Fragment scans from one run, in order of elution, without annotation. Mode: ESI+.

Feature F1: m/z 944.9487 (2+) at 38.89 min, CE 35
534.3251; 55 | 605.3427; 74 | 700.3351; 104 | 718.3479; 164 | 750.4077; 145 | 837.0705; 57 | 927.3208; 52 | 929.4933; 72
960.4858; 62 | 1153.5332; 48 | 1171.6367; 1000 | 1172.7152; 202 | 1284.6364; 166 | 1486.5861; 50

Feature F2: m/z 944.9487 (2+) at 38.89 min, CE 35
587.3027; 75 | 605.3382; 69 | 700.3227; 141 | 718.3814; 184 | 750.4214; 186 | 837.1683; 56 | 927.2502; 94 | 929.5565; 84
960.4878; 64 | 1139.5325; 69 | 1171.6104; 1000 | 1172.6184; 456 | 1284.6418; 152 | 1285.6190; 92

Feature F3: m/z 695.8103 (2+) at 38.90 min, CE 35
493.2358; 417 | 569.3647; 813 | 606.2283; 676 | 629.7592; 281 | 637.5259; 176 | 656.3968; 1000 | 735.2530; 928 | 785.3419; 716
804.3295; 210 | 822.2769; 778 | 898.4651; 681 | 1145.4236; 188 | 1258.5204; 633 | 1259.6028; 135

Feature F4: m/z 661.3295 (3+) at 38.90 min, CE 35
341.2166; 105 | 485.2468; 30 | 488.4115; 23 | 747.8735; 76 | 748.5637; 33 | 821.6869; 1000 | 869.9487; 101 | 870.5648; 98
1929.1510; 26 | 1943.3148; 63 | 1965.6145; 45 | 1967.2255; 23 | 1975.7107; 28 | 1981.5590; 24

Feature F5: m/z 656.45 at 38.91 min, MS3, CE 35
227.0379; 70 | 312.1885; 26 | 324.0145; 39 | 411.2814; 25 | 455.4926; 37 | 472.3957; 166 | 496.3264; 52 | 506.2553; 129
524.4052; 1000 | 534.1075; 55 | 569.3017; 128 | 621.6627; 26 | 638.4013; 83 | 639.3878; 152

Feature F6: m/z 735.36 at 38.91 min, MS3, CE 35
475.2108; 90 | 491.1814; 60 | 493.5150; 25 | 521.0416; 20 | 578.4603; 62 | 588.1976; 32 | 606.1830; 22 | 620.2734; 115
637.4450; 1000 | 707.6728; 22 | 717.6251; 45

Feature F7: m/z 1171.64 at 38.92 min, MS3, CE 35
695.3649; 88 | 750.5207; 340 | 809.4064; 98 | 814.5768; 160 | 832.5066; 109 | 942.4465; 173 | 960.6348; 1000 | 1008.4153; 90
1025.4956; 127 | 1043.5160; 157 | 1135.6678; 148 | 1136.8452; 89 | 1153.5195; 492 | 1154.6658; 463

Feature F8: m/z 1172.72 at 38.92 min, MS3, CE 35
411.4675; 235 | 551.1099; 266 | 677.5350; 302 | 678.5737; 264 | 697.3831; 449 | 750.3541; 444 | 751.5604; 358 | 942.3665; 525
960.9009; 530 | 961.6180; 1000 | 990.5200; 233 | 991.4677; 267 | 1154.5913; 490 | 1155.5112; 299

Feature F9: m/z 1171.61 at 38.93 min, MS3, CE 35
650.8083; 113 | 730.5231; 108 | 832.4152; 109 | 863.6798; 102 | 878.3967; 104 | 942.3669; 148 | 960.5856; 1000 | 990.4655; 137
1008.5708; 96 | 1043.4398; 335 | 1136.4352; 133 | 1141.4991; 104 | 1153.6406; 468 | 1154.6783; 313

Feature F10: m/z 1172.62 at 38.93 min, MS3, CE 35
750.4224; 379 | 814.4309; 221 | 833.3390; 149 | 943.7068; 205 | 960.5035; 1000 | 961.5621; 590 | 1008.3967; 178 | 1025.4733; 109
1026.3181; 145 | 1044.7268; 147 | 1137.1489; 144 | 1153.5900; 459 | 1154.5612; 602 | 1155.4949; 366

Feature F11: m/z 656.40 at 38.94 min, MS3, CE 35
282.2019; 29 | 363.2465; 38 | 409.2354; 34 | 411.4559; 40 | 455.4822; 40 | 472.2194; 207 | 496.3484; 97 | 506.3992; 146
524.4542; 1000 | 569.6406; 90 | 638.4376; 125 | 639.3865; 165

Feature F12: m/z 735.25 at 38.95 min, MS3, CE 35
395.2399; 23 | 429.2791; 62 | 463.1819; 37 | 491.4236; 26 | 492.8339; 59 | 524.1918; 77 | 542.0231; 24 | 588.3779; 52
604.2369; 42 | 606.4136; 81 | 620.2923; 110 | 637.3663; 1000 | 707.4593; 47 | 717.4822; 54

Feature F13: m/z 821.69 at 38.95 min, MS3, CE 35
702.9493; 193 | 706.9792; 157 | 716.6273; 1000 | 747.7803; 294 | 756.2462; 355 | 765.1409; 214 | 766.0136; 183 | 773.1388; 173
783.5878; 278 | 798.9442; 319 | 804.4438; 167 | 807.3847; 540 | 808.1024; 249 | 812.6937; 713

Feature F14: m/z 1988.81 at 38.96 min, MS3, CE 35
1856.2727; 372 | 1919.9028; 885 | 1921.8201; 530 | 1927.0884; 177 | 1929.5520; 554 | 1947.4385; 553 | 1948.8381; 179 | 1952.6169; 340
1965.9817; 1000 | 1975.3655; 342 | 1976.1028; 877 | 1976.7837; 130 | 1978.6699; 700 | 1982.9880; 145

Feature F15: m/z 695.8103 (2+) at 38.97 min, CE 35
493.2701; 469 | 569.4063; 639 | 606.2662; 664 | 629.7899; 454 | 637.4707; 157 | 656.3715; 1000 | 735.3901; 814 | 767.4040; 113
785.2961; 758 | 804.3188; 174 | 822.3375; 613 | 898.5157; 837 | 1145.4631; 252 | 1258.6036; 505

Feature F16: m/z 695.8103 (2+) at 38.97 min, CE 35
493.1677; 427 | 569.4214; 635 | 606.2401; 480 | 630.0092; 502 | 637.4799; 293 | 656.4074; 1000 | 657.4045; 213 | 735.2561; 843
785.3752; 521 | 804.3323; 252 | 822.2834; 708 | 898.4121; 650 | 1145.5543; 220 | 1258.5922; 576

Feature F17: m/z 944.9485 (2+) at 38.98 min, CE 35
534.2784; 80 | 605.2186; 45 | 700.3591; 105 | 718.4160; 208 | 750.5164; 99 | 929.4786; 76 | 960.6365; 119 | 1139.6206; 49
1154.6921; 46 | 1171.6119; 1000 | 1172.6260; 227 | 1284.7670; 101 | 1399.7557; 56 | 1821.1620; 105

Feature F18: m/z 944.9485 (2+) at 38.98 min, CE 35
605.3329; 105 | 700.4339; 112 | 718.2944; 180 | 719.4009; 92 | 750.5082; 198 | 1154.6047; 78 | 1171.6365; 1000 | 1172.7017; 651
1284.9232; 192 | 1285.8060; 118 | 1778.3956; 220 | 1834.9304; 92 | 1855.8180; 86 | 1885.3671; 132

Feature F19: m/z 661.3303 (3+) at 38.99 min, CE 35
341.1868; 155 | 485.3286; 25 | 580.6552; 44 | 747.9051; 54 | 748.6696; 45 | 821.7520; 1000 | 822.5588; 147 | 870.2808; 133
1906.1677; 25 | 1954.7328; 33 | 1958.7533; 37 | 1963.7292; 31 | 1975.4700; 66 | 1978.5057; 25

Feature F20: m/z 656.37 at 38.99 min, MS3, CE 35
340.2787; 34 | 454.4424; 73 | 472.4066; 272 | 506.2273; 79 | 524.3592; 1000 | 569.5311; 25 | 639.0145; 189 | 639.6783; 99

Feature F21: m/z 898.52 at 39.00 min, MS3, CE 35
437.3230; 106 | 472.4404; 27 | 506.3120; 32 | 524.4513; 23 | 552.2276; 67 | 569.4357; 537 | 633.2418; 42 | 656.4112; 469
661.5358; 44 | 738.4616; 92 | 748.4423; 269 | 766.4920; 1000 | 880.5264; 320 | 881.6296; 67

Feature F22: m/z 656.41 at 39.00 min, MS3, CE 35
340.1353; 50 | 393.4056; 30 | 411.2524; 40 | 472.3172; 264 | 496.3828; 124 | 506.3079; 72 | 524.3498; 1000 | 552.4904; 59
569.3882; 41 | 638.3237; 28 | 639.4044; 165

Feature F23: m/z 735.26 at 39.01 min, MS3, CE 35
341.8676; 42 | 394.1670; 32 | 478.2905; 28 | 491.2676; 24 | 508.2979; 36 | 588.5232; 28 | 591.7093; 25 | 606.4583; 56
619.8201; 110 | 620.5151; 116 | 637.3434; 1000 | 699.2852; 35 | 707.2269; 88 | 717.4568; 40

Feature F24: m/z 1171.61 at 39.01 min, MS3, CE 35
733.5430; 129 | 750.2683; 270 | 814.8463; 174 | 832.5778; 199 | 879.6405; 112 | 960.6405; 1000 | 973.5817; 240 | 1008.3656; 114
1025.6232; 272 | 1101.6327; 191 | 1135.5712; 232 | 1136.4907; 139 | 1153.5990; 638 | 1154.6249; 479

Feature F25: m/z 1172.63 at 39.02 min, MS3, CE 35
615.6174; 213 | 734.2758; 92 | 750.4081; 283 | 809.5300; 112 | 810.5591; 144 | 814.6276; 199 | 878.7937; 131 | 943.3619; 156
960.5823; 561 | 990.6464; 104 | 1025.6113; 197 | 1043.7662; 273 | 1153.6544; 153 | 1154.5483; 1000

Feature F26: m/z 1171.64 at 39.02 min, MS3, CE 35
693.3889; 107 | 750.4128; 201 | 797.4836; 159 | 832.3929; 108 | 907.4370; 92 | 942.7076; 142 | 943.8174; 142 | 960.6393; 1000
990.4856; 91 | 1008.5980; 235 | 1025.5132; 133 | 1043.4938; 262 | 1153.5922; 527 | 1154.5110; 542

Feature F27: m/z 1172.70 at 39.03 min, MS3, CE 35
599.3457; 311 | 678.8167; 148 | 782.5218; 141 | 810.2676; 143 | 815.6506; 151 | 943.4507; 346 | 961.1549; 749 | 961.7638; 722
1025.3481; 242 | 1026.4902; 264 | 1044.4871; 156 | 1124.1669; 167 | 1154.4550; 1000 | 1155.5118; 388

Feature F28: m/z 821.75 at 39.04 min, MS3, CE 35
652.6440; 286 | 716.4749; 1000 | 717.1209; 660 | 755.8735; 251 | 756.6765; 330 | 757.7264; 190 | 764.9240; 254 | 765.9476; 191
798.9302; 296 | 799.7318; 281 | 804.3873; 412 | 807.4933; 493 | 808.2684; 785 | 812.7757; 673

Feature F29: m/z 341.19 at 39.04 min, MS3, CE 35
129.8127; 98 | 146.9278; 113 | 195.1032; 143 | 244.1548; 1000 | 324.2167; 314

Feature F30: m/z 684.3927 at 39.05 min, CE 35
212.9188; 43 | 230.1847; 360 | 243.0499; 61 | 329.2010; 39 | 356.2092; 185 | 427.2530; 266 | 455.1855; 1000 | 552.3316; 56
663.5405; 28 | 664.8660; 24 | 666.5083; 26 | 667.4318; 31 | 672.8854; 41

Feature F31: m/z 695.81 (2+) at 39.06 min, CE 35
493.1559; 444 | 569.3101; 587 | 606.2470; 493 | 629.8869; 249 | 637.3981; 215 | 656.4776; 1000 | 735.3741; 717 | 785.4220; 609
804.3918; 258 | 822.2975; 642 | 898.5037; 739 | 1145.3201; 225 | 1240.6047; 190 | 1258.4948; 718

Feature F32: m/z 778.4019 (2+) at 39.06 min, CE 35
687.4765; 51 | 694.1326; 28 | 697.5157; 105 | 702.5494; 151 | 703.4219; 23 | 711.8226; 38 | 720.5204; 255 | 729.5226; 196
736.5604; 407 | 738.4518; 26 | 742.6128; 74 | 751.5016; 1000 | 752.1398; 100 | 760.5976; 269

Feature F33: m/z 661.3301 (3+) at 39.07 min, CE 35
341.2297; 135 | 485.3729; 47 | 580.4133; 29 | 682.6495; 21 | 748.2029; 122 | 807.8674; 24 | 821.7350; 1000 | 822.5737; 204
870.3090; 142 | 871.0667; 25 | 1922.5255; 36 | 1968.0491; 146 | 1969.9708; 44 | 1971.2455; 29

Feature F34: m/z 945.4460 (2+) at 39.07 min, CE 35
605.4116; 76 | 690.4769; 66 | 700.3560; 130 | 718.3259; 167 | 751.4319; 130 | 927.7076; 72 | 1139.5167; 84 | 1154.5681; 100
1171.8340; 442 | 1172.6816; 1000 | 1173.7131; 112 | 1285.7025; 212 | 1412.5247; 101 | 1527.7495; 78

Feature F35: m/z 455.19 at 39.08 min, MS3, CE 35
212.9069; 196 | 229.9147; 24 | 231.0315; 59 | 242.9923; 153 | 325.7987; 53 | 342.2399; 324 | 356.0008; 666 | 392.0820; 29
410.4599; 160 | 427.1949; 1000

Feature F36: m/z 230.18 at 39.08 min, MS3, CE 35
69.9742; 82 | 115.9887; 125 | 132.9921; 243 | 212.1367; 104 | 213.1347; 1000

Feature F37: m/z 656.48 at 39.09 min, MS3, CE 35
227.2301; 31 | 246.2691; 34 | 252.7582; 27 | 340.2737; 49 | 411.2599; 287 | 455.5766; 155 | 472.3333; 155 | 496.5533; 62
506.5800; 398 | 524.3557; 1000 | 569.3588; 81 | 621.6265; 35 | 638.5109; 248 | 639.3493; 227

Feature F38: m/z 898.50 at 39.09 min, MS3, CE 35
393.5584; 97 | 462.4183; 57 | 472.4438; 26 | 524.2565; 113 | 556.6268; 191 | 569.5472; 616 | 617.4191; 76 | 653.4271; 40
656.4310; 1000 | 679.2443; 26 | 748.8257; 125 | 753.8069; 37 | 766.5057; 588 | 880.1279; 75

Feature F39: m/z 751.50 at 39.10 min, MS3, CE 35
531.8539; 24 | 640.1475; 28 | 645.1143; 51 | 693.6661; 374 | 702.5320; 1000 | 733.7127; 43 | 742.4071; 37

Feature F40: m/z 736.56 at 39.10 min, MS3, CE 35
387.4481; 29 | 517.0528; 47 | 574.0880; 27 | 591.0181; 34 | 630.0646; 51 | 679.0521; 145 | 687.4896; 1000 | 688.1141; 90
688.9825; 23 | 714.3180; 48

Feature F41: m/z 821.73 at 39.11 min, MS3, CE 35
661.1324; 149 | 695.8369; 122 | 697.9708; 119 | 716.6762; 1000 | 717.6255; 120 | 756.1546; 281 | 765.1788; 216 | 766.0760; 121
798.9361; 428 | 799.7030; 125 | 804.5448; 157 | 807.5833; 395 | 808.5098; 116 | 812.8375; 577

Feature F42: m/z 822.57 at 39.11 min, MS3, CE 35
652.8517; 333 | 708.5269; 268 | 716.6397; 396 | 740.1403; 438 | 748.4046; 330 | 751.0406; 240 | 756.5131; 1000 | 766.9710; 374
774.1219; 352 | 783.8752; 228 | 800.0022; 412 | 808.0086; 941 | 808.6495; 361 | 813.7255; 647

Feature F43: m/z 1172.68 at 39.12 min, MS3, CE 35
462.3978; 83 | 599.4171; 235 | 733.4969; 134 | 751.3984; 151 | 792.4689; 81 | 810.4520; 710 | 833.4587; 88 | 943.5518; 153
961.6283; 717 | 990.6349; 99 | 1008.2671; 115 | 1026.4414; 98 | 1044.5450; 97 | 1154.5864; 1000

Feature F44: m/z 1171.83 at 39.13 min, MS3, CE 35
381.0903; 200 | 456.6311; 295 | 548.0639; 246 | 563.4109; 229 | 678.5734; 578 | 728.3218; 472 | 729.5548; 1000 | 750.3806; 242
792.5031; 279 | 943.6221; 854 | 961.3680; 463 | 1002.3223; 94 | 1153.3529; 470 | 1154.5953; 798

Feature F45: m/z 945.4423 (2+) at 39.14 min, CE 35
478.2577; 89 | 605.4352; 87 | 700.3231; 117 | 718.4666; 125 | 751.4290; 207 | 927.8253; 70 | 929.6278; 71 | 961.6343; 69
1139.5359; 93 | 1172.5836; 1000 | 1173.6208; 361 | 1285.5553; 124 | 1286.6218; 91 | 1527.6589; 71

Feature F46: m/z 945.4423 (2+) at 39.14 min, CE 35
478.3124; 69 | 605.2929; 107 | 694.4171; 73 | 700.3254; 102 | 718.3727; 211 | 719.4236; 85 | 751.4025; 185 | 929.4686; 74
1172.5688; 1000 | 1173.6091; 526 | 1174.6843; 149 | 1285.6794; 100 | 1286.7286; 111 | 1528.6869; 82

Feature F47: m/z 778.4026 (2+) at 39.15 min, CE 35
687.4916; 86 | 697.6006; 112 | 702.5165; 208 | 703.2095; 44 | 711.4125; 29 | 712.0792; 31 | 720.6103; 345 | 729.4965; 134
736.5982; 379 | 742.6277; 67 | 751.5241; 1000 | 760.4432; 212 | 761.0745; 69 | 769.6817; 30

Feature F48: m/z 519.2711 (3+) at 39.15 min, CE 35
387.3671; 325 | 480.8719; 235 | 486.7731; 369 | 491.4714; 218 | 500.4344; 359 | 501.4897; 693 | 507.4683; 1000 | 527.4453; 159
576.3514; 203 | 585.3182; 157 | 599.1908; 208 | 606.7277; 198 | 607.9779; 202 | 655.6434; 265

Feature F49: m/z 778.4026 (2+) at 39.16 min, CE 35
687.6451; 50 | 697.4456; 67 | 698.1783; 46 | 702.7744; 159 | 703.9449; 36 | 711.8260; 57 | 720.7331; 303 | 729.6874; 145
736.6419; 326 | 742.7899; 87 | 751.7018; 1000 | 760.4698; 126 | 761.1381; 155 | 769.5305; 65

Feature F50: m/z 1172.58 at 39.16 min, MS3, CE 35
478.2529; 113 | 599.3355; 229 | 668.4022; 64 | 713.5263; 65 | 751.5201; 196 | 810.4590; 593 | 943.6090; 122 | 961.6144; 930
1026.5665; 114 | 1044.4915; 137 | 1075.2372; 79 | 1136.6152; 136 | 1154.5095; 1000 | 1155.4651; 105

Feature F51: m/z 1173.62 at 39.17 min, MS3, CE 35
599.3044; 245 | 695.6421; 209 | 751.7697; 235 | 792.6025; 172 | 810.3948; 435 | 811.4816; 272 | 943.4301; 227 | 961.5792; 1000
962.5662; 497 | 1009.5889; 217 | 1026.3533; 176 | 1027.4991; 281 | 1154.4939; 376 | 1155.6895; 805

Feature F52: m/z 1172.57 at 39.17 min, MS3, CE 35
599.3931; 208 | 694.4255; 120 | 751.5120; 241 | 792.4688; 103 | 793.5198; 117 | 810.4700; 907 | 943.4089; 313 | 961.5239; 1000
1008.3247; 162 | 1026.4209; 333 | 1044.4624; 245 | 1136.4764; 106 | 1154.5824; 985 | 1155.7598; 187

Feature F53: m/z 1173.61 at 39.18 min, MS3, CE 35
599.4426; 284 | 713.2941; 127 | 751.4141; 230 | 752.3766; 115 | 793.6709; 123 | 810.3923; 729 | 811.4684; 223 | 833.5503; 113
943.6970; 185 | 961.4977; 1000 | 962.4972; 718 | 1008.4194; 121 | 1154.6193; 888 | 1155.6140; 849

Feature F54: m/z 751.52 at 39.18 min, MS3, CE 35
532.0163; 32 | 581.0691; 26 | 591.2666; 31 | 640.1003; 28 | 645.0317; 27 | 684.9683; 52 | 689.5508; 27 | 693.6531; 410
694.3634; 33 | 702.5947; 1000 | 733.9470; 70 | 742.5318; 46

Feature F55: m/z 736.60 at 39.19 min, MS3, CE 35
591.0820; 39 | 629.9047; 40 | 678.8381; 30 | 687.5101; 1000

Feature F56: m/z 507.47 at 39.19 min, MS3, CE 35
419.5648; 289 | 446.7497; 269 | 456.7250; 236 | 459.1046; 566 | 462.9319; 655 | 468.8036; 823 | 469.4774; 354 | 480.7353; 260
483.2780; 256 | 485.6294; 920 | 490.0830; 262 | 491.4842; 534 | 495.5471; 1000 | 500.4026; 339

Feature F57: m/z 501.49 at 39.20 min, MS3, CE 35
271.2874; 69 | 305.7256; 73 | 343.0154; 29 | 371.1280; 28 | 379.6564; 52 | 387.1487; 112 | 428.7034; 76 | 453.1075; 113
463.2458; 75 | 468.7321; 1000 | 470.4002; 34 | 476.9470; 170 | 489.6555; 181 | 491.5374; 175

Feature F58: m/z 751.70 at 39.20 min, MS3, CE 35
588.9300; 29 | 639.9421; 31 | 693.8134; 279 | 694.6009; 23 | 702.7647; 1000 | 734.5079; 29 | 742.8365; 40

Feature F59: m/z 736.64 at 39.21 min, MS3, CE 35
630.3380; 105 | 678.8636; 66 | 680.0267; 67 | 687.5172; 1000 | 688.1672; 425 | 689.0602; 27 | 718.4899; 27

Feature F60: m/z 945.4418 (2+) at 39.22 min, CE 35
478.4266; 93 | 690.4760; 73 | 700.2971; 144 | 718.3644; 166 | 751.4069; 189 | 1139.5581; 91 | 1172.6155; 1000 | 1173.6165; 355
1285.5951; 125 | 1286.7812; 69 | 1527.6097; 78 | 1755.0096; 89 | 1842.1760; 76 | 1871.8470; 112

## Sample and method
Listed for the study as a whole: food metagenome, blank sample
Instrument: LTQ-FT (Thermo Fisher Scientific)
Sample: organism: food metagenome; food: Lactic acid bacteria beverages
Dataset: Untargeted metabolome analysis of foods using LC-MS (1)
